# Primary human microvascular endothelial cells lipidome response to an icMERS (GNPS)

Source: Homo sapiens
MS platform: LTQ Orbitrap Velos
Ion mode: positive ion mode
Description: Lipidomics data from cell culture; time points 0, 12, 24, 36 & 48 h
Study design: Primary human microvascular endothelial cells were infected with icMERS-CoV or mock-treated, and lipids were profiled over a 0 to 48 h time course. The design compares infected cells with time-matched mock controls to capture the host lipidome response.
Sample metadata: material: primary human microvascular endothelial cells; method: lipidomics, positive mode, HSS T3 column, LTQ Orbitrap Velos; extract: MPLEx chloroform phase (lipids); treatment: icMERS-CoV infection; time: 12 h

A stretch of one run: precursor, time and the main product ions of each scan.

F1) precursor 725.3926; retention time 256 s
153.1712; 2 | 221.2447; 2 | 251.1586; 2 | 340.0984; 18 | 351.3437; 100 | 396.4406; 3
547.2331; 3 | 600.7275; 1 | 607.0980; 2 | 628.1216; 2 | 640.0883; 1 | 651.5664; 1
665.4393; 2 | 666.4937; 3 | 667.2442; 3 | 669.4488; 2 | 690.1457; 2 | 698.3468; 2
707.6864; 17 | 708.5364; 75 | 716.0514; 3 | 716.6849; 2

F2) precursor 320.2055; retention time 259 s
99.0533; 12 | 113.1259; 8 | 123.0386; 7 | 125.1144; 7 | 127.1426; 6 | 146.1526; 12
157.1917; 8 | 185.1497; 12 | 201.0779; 6 | 215.1942; 5 | 221.2186; 6 | 223.2550; 9
235.1212; 13 | 253.2315; 9 | 259.0760; 5 | 261.1221; 7 | 274.2433; 6 | 275.1863; 5
285.2203; 18 | 291.1015; 7 | 302.2002; 58 | 303.1396; 100

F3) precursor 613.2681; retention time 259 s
117.1050; 34 | 161.9644; 32 | 206.1494; 33 | 264.2659; 100 | 290.8191; 37 | 294.8947; 45
338.1458; 34 | 340.0013; 70 | 420.1430; 47 | 485.3557; 41 | 513.9051; 52

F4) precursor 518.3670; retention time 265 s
133.0853; 2 | 142.1584; 34 | 143.1173; 100 | 143.1617; 13

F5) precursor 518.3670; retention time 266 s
142.1695; 15 | 143.1039; 100 | 415.3257; 1 | 483.3359; 1 | 500.4026; 2 | 501.3358; 16
509.8748; 8

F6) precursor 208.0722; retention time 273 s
125.0539; 1 | 126.0855; 48 | 132.0661; 1 | 134.1246; 1 | 148.1088; 1 | 150.1098; 2
161.0627; 1 | 162.1413; 3 | 163.1569; 5 | 164.9947; 1 | 166.1179; 2 | 173.1452; 2
180.1755; 100 | 189.1666; 2 | 190.1406; 19

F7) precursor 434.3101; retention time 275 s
92.0060; 7 | 97.8626; 5 | 183.8747; 5 | 198.0946; 6 | 220.0466; 6 | 243.7374; 6
244.1986; 6 | 286.7212; 5 | 376.2577; 100 | 379.4457; 7 | 434.3084; 36

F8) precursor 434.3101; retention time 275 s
169.0276; 4 | 249.9022; 5 | 263.2129; 4 | 293.9472; 8 | 315.6805; 4 | 329.2795; 4
334.9395; 4 | 337.7094; 17 | 351.7669; 4 | 353.1591; 7 | 360.3112; 6 | 371.2806; 8
376.2581; 100 | 381.2423; 4 | 381.9306; 6 | 389.1045; 32 | 399.2442; 5 | 404.1130; 13
416.3084; 36 | 417.2463; 40 | 417.8698; 5 | 425.7997; 45

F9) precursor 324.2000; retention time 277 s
138.1548; 12 | 152.1094; 38 | 181.1940; 9 | 193.1187; 21 | 209.1689; 21 | 211.1816; 27
240.1242; 12 | 251.2975; 10 | 253.2925; 22 | 254.3137; 19 | 255.1794; 100 | 264.1701; 8
265.2208; 17 | 266.2467; 6 | 267.2545; 26 | 278.2420; 10 | 279.2605; 30 | 288.2699; 8
289.2580; 25 | 292.3146; 7 | 293.2463; 9 | 307.3434; 37

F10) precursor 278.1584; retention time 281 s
99.0979; 5 | 115.0914; 16 | 125.0021; 6 | 129.1469; 6 | 139.1483; 5 | 143.1329; 5
165.1973; 5 | 169.1002; 7 | 181.1458; 11 | 187.1838; 6 | 204.0738; 24 | 214.1140; 5
215.1255; 100 | 218.1312; 12 | 219.1567; 5 | 220.2213; 7 | 221.2187; 5 | 222.1539; 14
243.1250; 23 | 246.1936; 5 | 260.1412; 61 | 261.1844; 38

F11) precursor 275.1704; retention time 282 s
59.0663; 100 | 149.1219; 3 | 153.0667; 21 | 163.1357; 3 | 177.1825; 5 | 187.1656; 6
199.1619; 4 | 200.9811; 9 | 203.2134; 3 | 205.1147; 3 | 213.0618; 4 | 215.1359; 12
217.1905; 12 | 219.0893; 65 | 229.2395; 14 | 233.1306; 6 | 239.1311; 5 | 240.1418; 12
243.2327; 8 | 247.2421; 17 | 257.1361; 82 | 258.0989; 79

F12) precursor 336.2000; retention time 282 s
91.8817; 52 | 115.0750; 96 | 123.0799; 85 | 140.1425; 100 | 141.0128; 51 | 141.0897; 53
156.1768; 59 | 198.9230; 46 | 252.1326; 84 | 299.9344; 54 | 318.2010; 95

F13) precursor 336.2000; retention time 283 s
97.1304; 12 | 115.1055; 35 | 121.1646; 14 | 123.0638; 43 | 139.1704; 7 | 143.1797; 4
169.2109; 5 | 221.1640; 5 | 243.2535; 6 | 251.1505; 11 | 252.2416; 16 | 261.1655; 7
266.2826; 6 | 273.2677; 6 | 278.2559; 9 | 291.2450; 33 | 292.1834; 4 | 301.2527; 31
304.3301; 10 | 308.2851; 8 | 318.3102; 100 | 319.2058; 87

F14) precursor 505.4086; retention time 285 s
130.1436; 100 | 376.3214; 39 | 433.2206; 5 | 445.2397; 2 | 462.1912; 3 | 475.2190; 16
476.2308; 8 | 487.3439; 1 | 488.2639; 6

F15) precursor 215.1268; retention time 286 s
95.0932; 12 | 97.1189; 100 | 109.1179; 6 | 113.1162; 3 | 115.1222; 3 | 121.1404; 17
123.0801; 43 | 125.1241; 3 | 127.1500; 2 | 137.1781; 8 | 155.1141; 16 | 157.0556; 8
159.1371; 3 | 168.2096; 6 | 169.1833; 6 | 170.1593; 2 | 171.1863; 3 | 179.2043; 6
181.2336; 16 | 187.1502; 19 | 197.1696; 46 | 198.1924; 8

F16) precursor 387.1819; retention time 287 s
103.0536; 1 | 105.0693; 100 | 119.0486; 2 | 123.0410; 3 | 137.0567; 2 | 138.0645; 2
175.0148; 2 | 181.0829; 6 | 183.0621; 12 | 195.0985; 10 | 197.0778; 2 | 197.1144; 1
231.0772; 1 | 239.1242; 1 | 253.1402; 1 | 255.1192; 17 | 255.1559; 2 | 275.0664; 1
313.1609; 8 | 327.2136; 1 | 331.1289; 14

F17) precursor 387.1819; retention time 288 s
97.0304; 3 | 105.0681; 100 | 119.0284; 6 | 123.0747; 4 | 126.9974; 15 | 137.0518; 7
145.0678; 5 | 181.0918; 13 | 183.0913; 16 | 195.0656; 24 | 197.0762; 5 | 233.1233; 6
245.0717; 4 | 253.2004; 6 | 255.1234; 43 | 263.0643; 15 | 265.0784; 9 | 281.0909; 46
313.1038; 27 | 327.2459; 9 | 331.1462; 51 | 369.2138; 10

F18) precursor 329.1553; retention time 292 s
95.0721; 4 | 123.0851; 13 | 136.1685; 2 | 136.9994; 29 | 138.1171; 6 | 139.1741; 2
181.0848; 19 | 183.0798; 26 | 195.0954; 18 | 197.0750; 30 | 211.1780; 3 | 237.0954; 4
239.0877; 4 | 251.0996; 7 | 253.0092; 15 | 255.1239; 100 | 269.1994; 5 | 271.1450; 3
283.2939; 3 | 297.2778; 3 | 311.2287; 12 | 312.2780; 3

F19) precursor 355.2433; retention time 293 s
165.1794; 7 | 195.0872; 53 | 209.1249; 3 | 241.1380; 100 | 247.1822; 1 | 265.3219; 1
277.1804; 12 | 279.2574; 1 | 285.1412; 77 | 309.2101; 5 | 323.3147; 3 | 337.2625; 3

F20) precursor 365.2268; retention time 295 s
123.1110; 5 | 127.1504; 4 | 143.0774; 5 | 170.1041; 5 | 211.0743; 5 | 221.1844; 5
233.2435; 10 | 249.2556; 10 | 281.2175; 5 | 293.2849; 6 | 295.1780; 17 | 305.2998; 14
307.2464; 21 | 308.3750; 4 | 311.2488; 5 | 319.2825; 5 | 320.2490; 100 | 321.3901; 4
333.3531; 9 | 335.3445; 6 | 347.2582; 98 | 348.2299; 28

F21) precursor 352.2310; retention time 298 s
97.0999; 31 | 111.1203; 18 | 113.0254; 48 | 115.1204; 5 | 123.1331; 14 | 125.1134; 3
131.1358; 9 | 139.1033; 5 | 141.0890; 8 | 155.1481; 4 | 171.1612; 8 | 181.1558; 3
255.1672; 23 | 271.1405; 5 | 277.2481; 4 | 278.2330; 17 | 289.0872; 100 | 294.2394; 4
295.2549; 4 | 307.2958; 6 | 334.2397; 78 | 335.3770; 25

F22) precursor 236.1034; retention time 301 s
113.0863; 29 | 114.0998; 21 | 123.1452; 5 | 124.1497; 5 | 138.0877; 47 | 139.0630; 5
150.1510; 5 | 159.0750; 97 | 160.1087; 7 | 166.2007; 5 | 167.0153; 6 | 168.0850; 15
173.1868; 14 | 178.1008; 15 | 179.1235; 7 | 180.1289; 12 | 190.1830; 13 | 193.1172; 12
194.2140; 6 | 208.2062; 16 | 218.1660; 100 | 219.1485; 45

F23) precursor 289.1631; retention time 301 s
123.1099; 5 | 125.0906; 6 | 149.1884; 7 | 163.1614; 5 | 167.1504; 12 | 187.0627; 7
189.0429; 4 | 197.1688; 4 | 215.1105; 5 | 227.1605; 5 | 229.1506; 10 | 231.0464; 9
233.0805; 9 | 243.1848; 14 | 245.1404; 4 | 247.2321; 10 | 253.2080; 10 | 254.2413; 10
257.2573; 5 | 261.2364; 16 | 271.1960; 100 | 272.1267; 37

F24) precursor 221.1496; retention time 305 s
99.0713; 100 | 102.1094; 5 | 113.1067; 3 | 119.1099; 2 | 121.1488; 3 | 123.0947; 8
133.1278; 2 | 135.1331; 3 | 137.1294; 3 | 145.1798; 3 | 147.1508; 2 | 149.0721; 6
151.1548; 9 | 163.1888; 14 | 165.0523; 37 | 171.1117; 8 | 175.1550; 11 | 179.1259; 16
193.1624; 14 | 203.1456; 78 | 204.0987; 3 | 221.1467; 13

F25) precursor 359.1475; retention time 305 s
91.0535; 71 | 105.0330; 4 | 123.0411; 6 | 137.0565; 2 | 197.0780; 5 | 211.0931; 3
257.1650; 1 | 271.1129; 3 | 275.1763; 3 | 276.1767; 2 | 285.1307; 1 | 302.1848; 100
303.1879; 60 | 343.2231; 2

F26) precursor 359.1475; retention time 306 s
91.1134; 28 | 97.1285; 10 | 105.1056; 5 | 109.0376; 4 | 123.0359; 9 | 127.0104; 30
129.1060; 3 | 145.0394; 22 | 195.1729; 4 | 197.0835; 4 | 201.1283; 4 | 219.1077; 8
231.0620; 7 | 233.2285; 4 | 249.0804; 31 | 251.1142; 100 | 267.0999; 49 | 271.2085; 13
285.1135; 7 | 302.2132; 58 | 303.2084; 78 | 341.2751; 40

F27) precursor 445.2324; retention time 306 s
123.0410; 22 | 137.0565; 22 | 139.0723; 14 | 151.0721; 8 | 181.0828; 76 | 183.0619; 36
195.0983; 100 | 197.0781; 9 | 197.1141; 12 | 237.1451; 31 | 239.1242; 41 | 253.1399; 74
255.1190; 21 | 255.1563; 8 | 297.1654; 14 | 311.1820; 14 | 313.1607; 55 | 313.1967; 12
325.1349; 9 | 371.2032; 45 | 385.2534; 10 | 445.2385; 59

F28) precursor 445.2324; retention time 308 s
123.1309; 7 | 137.0134; 14 | 140.1183; 8 | 181.0866; 22 | 183.1284; 7 | 195.0907; 77
197.1740; 8 | 237.1817; 13 | 239.1394; 17 | 253.1606; 71 | 255.0469; 11 | 297.1364; 8
311.2847; 27 | 313.1693; 57 | 327.3643; 7 | 371.2521; 100 | 385.3509; 30 | 387.3203; 8
415.3085; 8 | 427.3000; 19 | 428.3783; 7 | 429.1453; 10

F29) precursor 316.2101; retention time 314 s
102.1180; 100 | 128.1323; 4 | 133.0353; 2 | 159.0949; 3 | 176.1520; 9 | 197.2168; 2
213.1519; 2 | 214.1331; 4 | 216.1277; 68 | 226.1978; 2 | 235.0828; 2 | 253.1183; 11
255.2148; 9 | 256.2920; 3 | 260.2421; 5 | 270.2088; 3 | 271.2264; 13 | 281.2559; 9
284.3163; 4 | 288.1454; 2 | 298.1717; 19 | 299.1566; 40

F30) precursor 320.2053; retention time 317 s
97.0679; 7 | 99.1127; 9 | 109.1333; 4 | 113.1176; 17 | 123.0776; 9 | 125.0796; 4
126.9452; 9 | 139.1034; 8 | 157.1123; 7 | 167.2084; 7 | 169.0879; 4 | 185.1126; 22
227.1750; 13 | 235.1519; 5 | 245.1245; 10 | 249.2196; 5 | 250.1386; 4 | 251.3161; 9
267.2096; 5 | 285.1141; 48 | 302.1667; 30 | 303.1625; 100

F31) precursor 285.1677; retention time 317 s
107.0849; 12 | 121.1007; 10 | 123.0798; 15 | 123.1163; 11 | 137.0591; 25 | 151.0748; 27
151.1475; 24 | 155.0697; 15 | 163.0747; 17 | 165.0906; 20 | 169.0852; 13 | 175.1474; 15
183.0645; 22 | 197.0798; 23 | 203.1424; 10 | 211.0957; 12 | 211.1685; 16 | 221.1521; 27
222.9680; 11 | 239.1632; 100 | 249.1456; 20 | 267.1572; 37

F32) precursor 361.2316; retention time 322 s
155.1155; 12 | 197.1453; 11 | 211.2314; 12 | 213.1601; 15 | 251.1965; 13 | 252.2148; 15
253.1291; 25 | 255.2038; 37 | 260.2649; 11 | 269.1927; 28 | 271.3323; 12 | 279.0062; 10
286.2413; 10 | 287.2750; 24 | 303.2870; 12 | 305.3108; 11 | 316.3585; 15 | 317.3430; 11
325.2162; 12 | 329.2927; 28 | 343.2874; 100 | 344.2698; 27

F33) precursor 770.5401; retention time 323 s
270.8823; 17 | 365.2833; 10 | 378.1600; 8 | 394.0898; 19 | 395.2096; 42 | 481.2008; 9
554.5018; 10 | 583.2610; 9 | 625.3792; 10 | 629.6373; 23 | 689.6877; 12 | 695.4362; 10
712.4443; 19 | 726.5209; 20 | 735.2009; 25 | 739.5746; 11 | 740.8186; 36 | 741.5388; 23
752.4199; 71 | 753.4470; 100 | 759.9689; 12 | 762.1990; 11

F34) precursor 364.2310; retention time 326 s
95.1295; 6 | 111.1508; 10 | 113.0606; 23 | 115.1382; 9 | 140.1518; 9 | 151.1255; 5
153.0089; 6 | 171.0408; 6 | 185.2329; 6 | 280.2608; 6 | 283.2597; 9 | 290.2536; 24
292.3150; 7 | 295.3027; 7 | 301.2580; 16 | 304.2806; 12 | 306.2826; 8 | 308.3037; 12
319.3577; 13 | 329.2878; 7 | 346.2570; 100 | 347.2935; 34

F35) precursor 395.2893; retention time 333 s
119.9325; 2 | 123.1167; 3 | 140.1425; 4 | 141.8644; 2 | 221.1518; 2 | 238.9870; 2
259.2735; 2 | 276.1319; 2 | 282.9744; 2 | 307.1511; 3 | 308.1943; 3 | 309.2005; 3
310.2011; 6 | 311.2023; 10 | 325.1937; 2 | 335.1891; 2 | 335.2036; 2 | 337.2036; 2
350.2071; 3 | 375.2472; 2 | 377.2506; 7 | 378.2639; 100

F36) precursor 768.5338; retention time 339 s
221.2052; 5 | 292.1561; 8 | 376.3206; 33 | 377.3900; 9 | 392.2127; 72 | 393.3686; 100
398.3566; 8 | 467.4321; 11 | 500.3516; 6 | 570.2510; 6 | 627.6195; 8 | 647.4203; 5
681.3913; 7 | 698.5268; 10 | 708.1832; 8 | 726.5975; 4 | 737.0713; 7 | 738.4471; 12
742.0352; 7 | 750.7023; 25 | 751.5266; 78 | 768.5287; 14

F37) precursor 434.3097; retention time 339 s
93.1067; 4 | 97.0976; 8 | 109.1473; 4 | 113.1117; 5 | 137.1045; 5 | 141.1383; 6
253.1310; 6 | 255.1902; 4 | 261.0832; 4 | 304.2558; 4 | 337.1277; 5 | 343.0068; 5
353.2953; 5 | 371.2040; 19 | 374.3590; 5 | 376.2965; 100 | 388.2177; 14 | 389.1579; 47
399.3314; 14 | 404.2411; 7 | 416.3098; 66 | 417.3545; 28

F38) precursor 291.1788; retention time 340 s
123.0800; 2 | 139.0720; 7 | 149.0590; 4 | 151.0718; 2 | 163.1119; 1 | 207.1368; 1
221.1501; 100 | 233.1541; 1 | 245.1513; 1 | 273.1474; 2 | 273.1828; 2

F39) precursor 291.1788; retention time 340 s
123.1080; 4 | 139.1451; 2 | 149.0972; 6 | 153.1530; 2 | 163.2018; 4 | 169.2065; 2
177.1042; 2 | 179.0720; 11 | 207.2621; 2 | 209.1162; 6 | 215.1912; 3 | 217.2041; 3
221.1396; 100 | 231.1402; 2 | 233.1715; 7 | 235.0806; 40 | 245.1710; 4 | 249.2361; 5
255.2827; 5 | 263.2251; 3 | 273.1728; 37 | 274.1525; 9

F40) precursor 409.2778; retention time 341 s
123.0477; 8 | 193.0775; 4 | 221.2548; 4 | 223.2543; 4 | 277.1295; 7 | 291.1938; 4
292.2397; 5 | 293.1925; 26 | 307.1932; 5 | 309.2274; 12 | 333.2886; 10 | 335.3174; 6
336.2856; 6 | 339.2722; 8 | 349.2367; 16 | 351.2351; 7 | 361.3462; 5 | 363.3172; 4
364.2993; 9 | 373.3741; 4 | 391.2418; 51 | 392.2728; 100

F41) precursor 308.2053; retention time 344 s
102.0906; 8 | 123.0539; 1 | 130.0000; 1 | 148.0390; 1 | 167.0196; 1 | 180.1111; 1
207.1118; 100 | 224.1383; 65 | 225.1231; 3 | 230.1188; 1 | 288.2073; 1 | 290.1903; 6
291.1723; 4

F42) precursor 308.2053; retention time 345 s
179.1601; 2 | 180.2000; 2 | 207.0977; 100 | 208.1562; 3 | 210.2116; 3 | 224.2257; 45
225.2023; 9 | 232.1874; 2 | 234.2107; 4 | 236.1663; 3 | 239.1323; 2 | 248.2479; 6
249.2071; 3 | 250.2545; 6 | 251.1510; 2 | 252.1674; 5 | 266.3005; 3 | 272.2686; 5
273.2295; 6 | 276.1895; 7 | 290.1928; 53 | 291.2259; 36

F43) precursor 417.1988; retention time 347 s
123.1131; 12 | 181.0847; 10 | 211.1449; 11 | 255.1106; 28 | 265.1754; 10 | 269.1278; 10
285.1704; 13 | 315.1922; 20 | 327.3730; 11 | 329.1372; 52 | 343.2063; 19 | 347.1726; 24
354.2875; 16 | 357.3312; 21 | 359.2703; 16 | 372.2165; 11 | 381.2286; 15 | 382.2049; 14
385.2640; 14 | 387.2305; 21 | 399.2840; 100 | 400.2226; 41

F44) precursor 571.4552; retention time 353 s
196.1962; 100 | 196.9513; 2 | 252.9356; 2 | 353.2055; 2 | 371.2690; 2 | 399.3201; 2
439.2582; 3 | 441.2887; 2 | 471.2479; 2 | 483.1360; 3 | 495.4049; 3 | 497.2712; 3
511.1694; 4 | 512.1857; 2 | 513.4481; 3 | 525.3903; 3 | 536.4446; 2 | 539.3284; 3
541.2784; 7 | 553.3290; 11 | 554.3573; 10 | 562.8248; 3

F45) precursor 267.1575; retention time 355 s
95.0849; 22 | 109.0641; 35 | 109.1005; 23 | 119.0485; 48 | 121.1006; 38 | 123.0798; 51
123.1163; 23 | 125.0956; 25 | 137.0593; 18 | 137.0954; 22 | 139.0745; 18 | 139.1111; 19
151.0721; 47 | 163.1110; 18 | 167.0671; 27 | 169.0853; 43 | 178.0854; 21 | 183.0647; 30
209.1164; 59 | 221.1523; 40 | 249.1819; 18 | 267.1561; 100

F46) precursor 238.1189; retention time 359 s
98.1239; 2 | 156.1821; 100 | 164.1630; 1 | 174.1957; 1 | 178.2290; 5 | 180.0945; 19
182.1404; 2 | 192.1283; 2 | 196.2019; 2 | 210.1826; 2 | 219.2549; 4 | 220.1459; 26
221.1979; 6

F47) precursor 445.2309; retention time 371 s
123.0408; 53 | 137.0565; 24 | 138.0634; 13 | 179.1027; 17 | 181.0828; 28 | 183.0622; 27
195.0978; 26 | 197.0777; 28 | 197.1152; 32 | 228.9219; 11 | 233.1477; 15 | 239.1240; 39
249.1457; 14 | 253.1403; 22 | 255.1189; 78 | 255.1560; 52 | 269.1321; 14 | 295.1884; 16
313.1979; 82 | 329.1564; 47 | 371.2372; 57 | 385.2537; 100

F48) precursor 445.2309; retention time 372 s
123.1114; 12 | 195.1360; 20 | 197.0801; 19 | 239.2075; 25 | 253.2205; 18 | 255.1714; 50
269.1910; 12 | 297.2182; 13 | 311.1992; 12 | 313.2033; 62 | 327.2090; 18 | 329.1570; 40
369.3217; 10 | 371.3525; 58 | 385.2874; 100 | 387.3105; 24 | 409.3846; 11 | 413.2076; 23
415.3178; 19 | 427.3506; 54 | 428.2526; 24 | 429.2344; 35

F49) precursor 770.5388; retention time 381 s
391.3404; 8 | 393.3899; 38 | 394.4604; 52 | 395.3380; 100 | 434.0693; 9 | 486.5562; 13
620.7559; 9 | 629.6912; 17 | 672.5950; 12 | 710.2456; 13 | 711.3212; 14 | 717.8781; 9
725.3214; 13 | 734.6978; 12 | 735.4844; 10 | 738.0813; 8 | 738.7426; 15 | 739.5818; 15
740.6956; 21 | 741.5505; 14 | 752.5021; 92 | 753.4710; 79

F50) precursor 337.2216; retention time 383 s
137.0574; 5 | 179.1293; 4 | 191.2090; 4 | 195.2024; 5 | 205.2083; 3 | 209.2594; 6
235.0325; 5 | 237.2455; 4 | 249.1347; 5 | 253.1129; 5 | 261.2027; 4 | 263.2202; 6
267.2342; 9 | 277.2320; 9 | 279.1628; 15 | 291.2521; 11 | 292.1817; 11 | 301.2616; 14
305.2739; 4 | 309.3010; 5 | 319.2382; 100 | 320.2041; 71

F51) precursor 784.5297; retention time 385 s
208.0538; 4 | 378.4359; 4 | 392.3327; 5 | 393.3407; 25 | 407.7991; 3 | 409.3088; 100
503.4986; 5 | 597.1901; 5 | 599.6502; 9 | 635.4274; 4 | 686.6025; 4 | 697.4851; 3
723.1361; 4 | 727.6848; 3 | 749.6088; 10 | 752.7226; 7 | 754.9333; 22 | 755.5449; 3
756.6291; 4 | 766.6633; 15 | 767.5424; 15 | 768.3332; 8

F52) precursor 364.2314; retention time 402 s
99.0422; 2 | 123.0802; 3 | 123.1158; 4 | 136.1130; 2 | 137.0944; 2 | 140.1429; 14
141.1468; 2 | 148.0033; 2 | 149.0594; 2 | 175.0299; 2 | 209.1496; 4 | 224.1858; 7
225.1877; 2 | 250.2000; 2 | 251.1954; 2 | 277.1888; 2 | 280.1634; 11 | 291.7200; 2
292.2008; 9 | 308.1957; 9 | 318.1811; 4 | 346.2474; 100

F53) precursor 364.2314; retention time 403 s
88.1186; 15 | 139.9746; 3 | 224.2176; 4 | 225.1369; 2 | 251.2138; 3 | 277.2681; 2
280.1643; 5 | 292.3188; 8 | 304.1792; 3 | 305.0732; 2 | 306.2277; 4 | 307.3221; 2
308.2628; 5 | 318.3437; 4 | 319.2553; 7 | 322.1948; 2 | 328.1951; 2 | 329.3302; 4
332.2424; 4 | 336.2108; 3 | 346.2516; 100 | 347.2682; 16

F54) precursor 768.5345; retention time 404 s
184.1747; 2 | 293.2942; 4 | 374.2920; 4 | 376.2877; 27 | 377.3296; 7 | 392.3005; 41
393.2662; 100 | 522.3923; 2 | 549.4548; 3 | 579.5156; 2 | 637.4447; 3 | 646.5894; 4
647.4855; 5 | 665.5708; 2 | 691.7196; 4 | 694.2353; 2 | 710.6895; 2 | 733.6501; 5
737.3831; 8 | 738.4446; 8 | 750.7805; 16 | 751.6384; 25

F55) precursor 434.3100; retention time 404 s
93.1233; 4 | 97.1206; 6 | 109.1407; 4 | 113.0794; 4 | 123.1105; 6 | 307.7805; 7
333.2436; 11 | 334.7035; 4 | 341.1640; 4 | 350.3433; 5 | 371.2620; 6 | 374.1559; 5
376.3079; 100 | 377.3511; 3 | 383.3594; 4 | 388.2841; 9 | 389.2038; 62 | 399.1937; 5
406.2917; 8 | 415.4859; 6 | 416.2459; 31 | 417.2352; 44

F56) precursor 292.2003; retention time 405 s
131.1519; 6 | 149.1237; 4 | 169.1892; 6 | 179.1271; 7 | 180.1881; 4 | 208.2576; 8
209.1402; 100 | 210.1158; 30 | 215.1939; 4 | 218.1744; 4 | 219.2267; 9 | 221.1958; 8
222.1420; 5 | 232.2837; 5 | 234.2316; 10 | 235.1584; 10 | 236.1000; 12 | 246.1606; 5
247.2493; 5 | 250.2556; 3 | 274.2211; 63 | 275.1667; 57

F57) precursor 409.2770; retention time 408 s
123.0696; 1 | 195.1304; 1 | 277.1488; 2 | 292.1846; 6 | 293.1942; 11 | 309.1714; 3
332.3466; 1 | 333.1989; 4 | 335.2216; 2 | 336.3644; 1 | 337.2067; 1 | 339.2170; 1
349.2573; 3 | 351.3183; 1 | 361.2318; 2 | 363.3344; 1 | 364.3048; 1 | 373.2897; 1
391.2150; 16 | 392.2218; 100 | 392.8280; 2

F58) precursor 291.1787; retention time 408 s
123.1523; 7 | 149.0644; 15 | 151.1255; 7 | 163.1207; 8 | 169.1195; 18 | 177.2088; 5
179.0262; 17 | 193.1061; 5 | 203.1261; 5 | 207.1226; 5 | 209.1297; 16 | 221.1284; 26
231.2282; 12 | 233.1117; 14 | 235.0787; 79 | 245.1401; 14 | 249.2404; 9 | 255.1801; 12
263.2274; 9 | 273.1880; 100 | 274.1545; 14 | 291.1825; 26

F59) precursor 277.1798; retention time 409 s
109.1192; 4 | 123.1331; 3 | 137.1279; 5 | 149.0493; 12 | 155.0763; 18 | 163.0401; 2
165.0200; 6 | 177.1837; 3 | 189.1680; 2 | 191.1842; 2 | 193.2007; 5 | 203.0906; 10
205.1273; 4 | 217.1684; 5 | 219.1096; 7 | 221.1125; 100 | 231.1137; 8 | 235.1566; 4
241.1613; 4 | 245.2257; 3 | 249.2142; 9 | 259.1736; 78

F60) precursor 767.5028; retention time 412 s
292.2154; 11 | 308.3773; 2 | 374.3038; 9 | 376.3545; 18 | 392.2160; 100 | 392.9265; 4
582.4800; 1 | 637.4415; 1 | 639.8508; 1 | 706.1785; 1 | 709.4613; 2 | 737.4077; 3
749.5902; 8 | 750.5521; 8 | 759.0447; 2

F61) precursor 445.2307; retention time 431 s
185.0889; 14 | 197.0964; 13 | 211.1463; 10 | 239.2614; 14 | 255.2147; 33 | 295.2004; 13
297.1534; 15 | 311.3157; 13 | 313.1895; 23 | 327.2812; 10 | 329.2491; 19 | 369.4142; 16
371.1855; 11 | 377.3965; 31 | 385.2945; 13 | 387.2900; 28 | 400.3191; 19 | 409.4245; 14
410.4263; 13 | 427.2633; 100 | 428.2792; 31 | 429.1308; 71

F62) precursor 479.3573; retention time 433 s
102.1189; 18 | 103.0856; 9 | 123.0505; 2 | 289.1541; 2 | 325.2889; 1 | 367.2960; 2
376.4155; 4 | 377.3687; 3 | 378.3552; 3 | 392.2286; 100 | 405.4201; 2 | 409.2044; 1
419.4227; 4 | 421.3094; 10 | 423.1193; 11 | 434.3090; 4 | 443.3369; 3 | 444.3562; 5
447.3388; 3 | 460.5518; 2 | 461.3274; 25 | 462.2862; 63

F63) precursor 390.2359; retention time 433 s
105.0694; 2 | 106.0726; 2 | 222.1231; 2 | 223.1072; 1 | 306.1802; 100 | 307.1641; 3
362.2424; 2 | 372.2277; 1 | 390.2399; 77
